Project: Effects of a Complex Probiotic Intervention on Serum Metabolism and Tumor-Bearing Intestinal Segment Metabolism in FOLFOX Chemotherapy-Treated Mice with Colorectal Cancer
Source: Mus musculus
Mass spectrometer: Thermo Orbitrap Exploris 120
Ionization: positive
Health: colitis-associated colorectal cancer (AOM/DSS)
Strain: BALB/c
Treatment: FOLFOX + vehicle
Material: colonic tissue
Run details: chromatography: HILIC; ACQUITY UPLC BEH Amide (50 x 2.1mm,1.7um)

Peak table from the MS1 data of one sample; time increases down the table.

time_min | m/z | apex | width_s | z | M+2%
3.46 | 415.914 | 3.6e5 | 3 | - | -
3.46 | 477.889 | 3.5e5 | 3 | - | -
3.46 | 159.996 | 3.2e5 | 3 | - | -
3.46 | 499.896 | 3.2e5 | 3 | - | -
3.46 | 389.974 | 3.1e5 | 3 | - | -
3.46 | 645.878 | 2.6e5 | 3 | - | -
3.46 | 284.009 | 2.6e5 | 3 | - | -
3.46 | 519.899 | 2.6e5 | 3 | - | -
3.46 | 186.149 | 2.4e5 | 4 | - | -
3.47 | 116.082 | 1.6e6 | 7 | - | -
3.47 | 288.203 | 1.0e6 | 4 | 1 | -
3.47 | 133.074 | 9.1e5 | 7 | - | -
3.47 | 129.066 | 8.0e5 | 9 | - | -
3.47 | 76.039 | 6.3e5 | 5 | - | -
3.47 | 202.006 | 6.0e5 | 3 | - | -
3.47 | 118.061 | 5.0e5 | 9 | - | -
3.48 | 176.103 | 1.3e6 | 5 | - | -
3.48 | 204.123 | 1.3e6 | 16 | 1 | -
3.48 | 130.097 | 1.1e6 | 11 | - | -
3.48 | 332.193 | 1.0e6 | 3 | - | -
3.48 | 102.066 | 6.2e5 | 6 | - | -
3.48 | 347.204 | 2.5e5 | 13 | - | -
3.49 | 146.165 | 2.8e6 | 11 | 1 | -
3.49 | 190.144 | 2.4e6 | 4 | 1 | -
3.49 | 99.055 | 1.6e6 | 4 | - | -
3.49 | 85.132 | 6.5e5 | 13 | - | -
3.49 | 464.261 | 6.1e5 | 3 | - | -
3.49 | 125.082 | 5.7e5 | 6 | - | -
3.49 | 246.119 | 5.5e5 | 4 | - | -
3.49 | 160.097 | 5.5e5 | 11 | - | -
3.49 | 119.118 | 3.8e5 | 8 | - | -
3.49 | 70.065 | 3.6e5 | 14 | - | -
3.49 | 127.123 | 2.7e5 | 28 | - | -
3.49 | 104.065 | 2.5e5 | 6 | - | -
3.49 | 184.920 | 2.4e5 | 6 | - | -
3.50 | 188.176 | 2.4e6 | 37 | - | -
3.50 | 166.053 | 1.1e6 | 4 | - | -
3.50 | 142.134 | 8.7e5 | 6 | - | -
3.50 | 212.974 | 6.2e5 | 3 | - | -
3.50 | 190.992 | 5.6e5 | 3 | - | -
3.50 | 367.143 | 4.2e5 | 4 | - | -
3.50 | 131.081 | 4.1e5 | 5 | - | -
3.50 | 220.092 | 3.7e5 | 5 | - | -
3.50 | 252.967 | 3.4e5 | 3 | - | -
3.50 | 248.149 | 3.3e5 | 14 | - | -
3.50 | 286.187 | 2.9e5 | 8 | - | -
3.50 | 84.081 | 2.8e5 | 32 | - | -
3.50 | 242.075 | 2.7e5 | 5 | - | -
3.50 | 253.923 | 2.4e5 | 9 | - | -
3.50 | 109.076 | 2.4e5 | 11 | - | -
3.51 | 206.048 | 1.8e6 | 3 | - | -
3.51 | 246.108 | 1.3e6 | 4 | - | -
3.51 | 384.150 | 6.7e5 | 8 | - | -
3.51 | 270.156 | 5.7e5 | 3 | - | -
3.51 | 231.145 | 3.8e5 | 3 | - | -
3.51 | 474.303 | 2.8e5 | 3 | - | -
3.51 | 303.177 | 2.6e5 | 9 | - | -
3.52 | 120.065 | 2.6e6 | 10 | - | -
3.52 | 213.098 | 2.0e6 | 13 | 1 | -
3.52 | 178.107 | 1.8e6 | 11 | 1 | -
3.52 | 288.166 | 1.8e6 | 3 | - | -
3.52 | 227.114 | 1.0e6 | 9 | 1 | -
3.52 | 243.109 | 9.4e5 | 13 | 1 | -
3.52 | 275.135 | 7.0e5 | 3 | - | -
3.52 | 156.149 | 5.7e5 | 33 | - | -
3.52 | 257.124 | 5.2e5 | 6 | - | -
3.52 | 74.060 | 4.1e5 | 13 | - | -
3.52 | 173.103 | 3.5e5 | 11 | - | -
3.52 | 199.119 | 3.5e5 | 5 | - | -
3.52 | 260.171 | 2.7e5 | 12 | - | -
3.53 | 332.095 | 2.7e6 | 3 | 1 | -
3.53 | 253.015 | 2.6e6 | 3 | - | -
3.53 | 174.087 | 2.1e6 | 11 | 1 | -
3.53 | 273.043 | 1.7e6 | 3 | - | -
3.53 | 354.077 | 1.4e6 | 3 | - | -
3.53 | 284.135 | 1.4e6 | 6 | 1 | -
3.53 | 310.113 | 1.4e6 | 3 | - | -
3.53 | 295.025 | 1.2e6 | 3 | - | -
3.53 | 289.187 | 1.2e6 | 4 | 1 | -
3.53 | 275.171 | 1.2e6 | 3 | - | -
3.53 | 274.092 | 1.0e6 | 3 | - | -
3.53 | 318.986 | 1.0e6 | 3 | - | -
3.53 | 248.160 | 1.0e6 | 5 | - | -
3.53 | 379.007 | 1.0e6 | 2 | - | -
3.53 | 232.165 | 9.9e5 | 5 | - | -
3.53 | 306.159 | 9.7e5 | 4 | 1 | -
3.53 | 226.079 | 8.3e5 | 3 | - | -
3.53 | 160.108 | 8.2e5 | 3 | - | -
3.53 | 256.094 | 6.4e5 | 5 | - | -
3.53 | 292.102 | 6.4e5 | 3 | - | -
3.53 | 375.235 | 5.3e5 | 4 | - | -
3.53 | 102.055 | 4.9e5 | 9 | - | -
3.53 | 255.145 | 4.1e5 | 5 | - | -
3.53 | 278.076 | 3.9e5 | 4 | - | -
3.53 | 303.202 | 3.8e5 | 9 | - | -
3.53 | 204.098 | 3.7e5 | 3 | - | -
3.53 | 400.989 | 3.6e5 | 2 | - | -
3.53 | 330.191 | 3.0e5 | 2 | - | -
3.53 | 297.999 | 2.7e5 | 7 | - | -
3.53 | 252.095 | 2.6e5 | 4 | - | -
3.53 | 297.153 | 2.5e5 | 3 | - | -
3.55 | 263.076 | 3.0e6 | 3 | - | -
3.55 | 213.022 | 2.1e6 | 3 | - | -
3.55 | 101.071 | 2.1e6 | 4 | - | -
3.55 | 381.073 | 1.4e6 | 3 | - | -
3.55 | 494.210 | 1.3e6 | 4 | 1 | -
3.55 | 521.283 | 1.0e6 | 3 | 1 | -
3.55 | 231.109 | 8.6e5 | 4 | - | -
3.55 | 709.345 | 8.0e5 | 3 | 1 | -
3.55 | 337.109 | 7.0e5 | 2 | - | -
3.55 | 385.256 | 6.0e5 | 5 | - | -
3.55 | 152.032 | 5.4e5 | 3 | - | -
3.55 | 505.160 | 5.3e5 | 2 | - | -
3.55 | 151.048 | 5.1e5 | 3 | - | -
3.55 | 522.128 | 4.5e5 | 3 | - | -
3.55 | 444.069 | 4.4e5 | 3 | - | -
3.55 | 441.094 | 4.0e5 | 2 | - | -
3.55 | 276.018 | 3.1e5 | 9 | - | -
3.55 | 612.120 | 3.1e5 | 3 | - | -
3.56 | 185.032 | 1.4e6 | 4 | - | -
3.56 | 207.014 | 8.8e5 | 5 | - | -
3.56 | 486.116 | 5.6e5 | 3 | - | -
3.56 | 80.049 | 4.6e5 | 3 | - | -
3.56 | 375.065 | 3.2e5 | 3 | - | -
3.57 | 318.065 | 1.7e6 | 4 | 1 | -
3.57 | 345.076 | 1.7e6 | 4 | 1 | -
3.57 | 422.106 | 1.5e6 | 7 | 1 | -
3.57 | 150.014 | 1.4e6 | 7 | - | -
3.57 | 359.204 | 1.4e6 | 3 | - | -
3.57 | 513.127 | 7.5e5 | 3 | - | -
3.57 | 340.046 | 5.9e5 | 5 | - | -
3.57 | 316.175 | 3.7e5 | 6 | - | -
3.57 | 232.017 | 3.5e5 | 7 | - | -
3.57 | 105.068 | 3.3e5 | 3 | - | -
3.57 | 253.129 | 3.2e5 | 4 | - | -
3.57 | 445.089 | 3.2e5 | 2 | - | -
3.57 | 500.319 | 3.0e5 | 4 | - | -
3.57 | 499.111 | 2.6e5 | 3 | - | -
3.58 | 267.134 | 1.2e6 | 3 | - | -
3.58 | 247.129 | 1.1e6 | 3 | - | -
3.58 | 318.191 | 1.0e6 | 3 | 1 | -
3.58 | 276.155 | 8.7e5 | 3 | - | -
3.58 | 214.107 | 7.8e5 | 3 | - | -
3.58 | 240.132 | 6.2e5 | 5 | 1 | -
3.58 | 304.049 | 6.0e5 | 5 | - | -
3.58 | 277.038 | 6.0e5 | 5 | - | -
3.58 | 260.197 | 5.0e5 | 6 | - | -
3.58 | 215.139 | 4.7e5 | 7 | - | -
3.58 | 287.146 | 3.9e5 | 3 | - | -
3.58 | 123.055 | 3.6e5 | 8 | - | -
3.58 | 88.039 | 3.4e5 | 4 | - | -
3.58 | 189.123 | 3.3e5 | 3 | - | -
3.58 | 472.100 | 3.3e5 | 3 | - | -
3.58 | 331.060 | 3.0e5 | 4 | - | -
3.58 | 209.128 | 2.8e5 | 3 | - | -
3.58 | 147.112 | 2.6e5 | 8 | - | -
3.59 | 288.228 | 2.9e6 | 4 | 1 | -
3.59 | 244.075 | 1.7e6 | 3 | - | -
3.59 | 283.083 | 1.7e6 | 3 | 1 | -
3.59 | 304.198 | 1.7e6 | 3 | 1 | -
3.59 | 258.110 | 1.5e6 | 3 | - | -
3.59 | 261.101 | 1.4e6 | 3 | - | -
3.59 | 203.114 | 9.3e5 | 5 | - | -
3.59 | 745.420 | 8.4e5 | 3 | - | -
3.59 | 299.057 | 5.9e5 | 3 | - | -
3.59 | 220.106 | 4.5e5 | 3 | - | -
3.59 | 318.177 | 3.5e5 | 3 | - | -
3.59 | 145.097 | 2.7e5 | 3 | - | -
3.59 | 255.978 | 2.7e5 | 6 | - | -
3.59 | 199.007 | 2.4e5 | 6 | - | -
3.60 | 255.097 | 1.4e6 | 7 | - | -
3.60 | 231.170 | 1.3e6 | 3 | - | -
3.60 | 182.081 | 9.8e5 | 3 | - | -
3.60 | 262.128 | 6.3e5 | 3 | - | -
3.60 | 113.084 | 5.5e5 | 4 | - | -
3.60 | 174.112 | 5.2e5 | 3 | - | -
3.60 | 131.081 | 3.9e5 | 3 | - | -
3.60 | 238.999 | 2.8e5 | 6 | - | -
3.60 | 179.118 | 2.4e5 | 13 | - | -
3.61 | 168.077 | 1.1e6 | 5 | - | -
3.61 | 212.064 | 6.9e5 | 3 | - | -
3.61 | 234.046 | 6.1e5 | 3 | - | -
3.61 | 190.082 | 5.7e5 | 4 | - | -
3.61 | 388.230 | 2.7e5 | 5 | - | -
3.61 | 366.139 | 2.6e5 | 5 | - | -
3.61 | 337.981 | 2.4e5 | 5 | - | -
3.63 | 277.150 | 3.1e6 | 5 | 1 | -
3.63 | 190.107 | 1.9e6 | 3 | - | -
3.63 | 259.140 | 1.3e6 | 3 | - | -
3.63 | 301.151 | 7.9e5 | 3 | - | -
3.63 | 147.114 | 7.6e5 | 3 | - | -
3.63 | 443.202 | 5.5e5 | 3 | - | -
3.63 | 317.193 | 5.5e5 | 5 | - | -
3.63 | 389.215 | 4.7e5 | 3 | - | -
3.63 | 218.113 | 4.0e5 | 3 | - | -
3.63 | 210.076 | 2.6e5 | 3 | - | -
3.64 | 171.088 | 2.7e6 | 4 | 1 | 17
3.64 | 304.175 | 1.5e6 | 3 | - | -
3.64 | 246.181 | 1.1e6 | 4 | - | -
3.64 | 216.063 | 7.7e5 | 3 | - | -
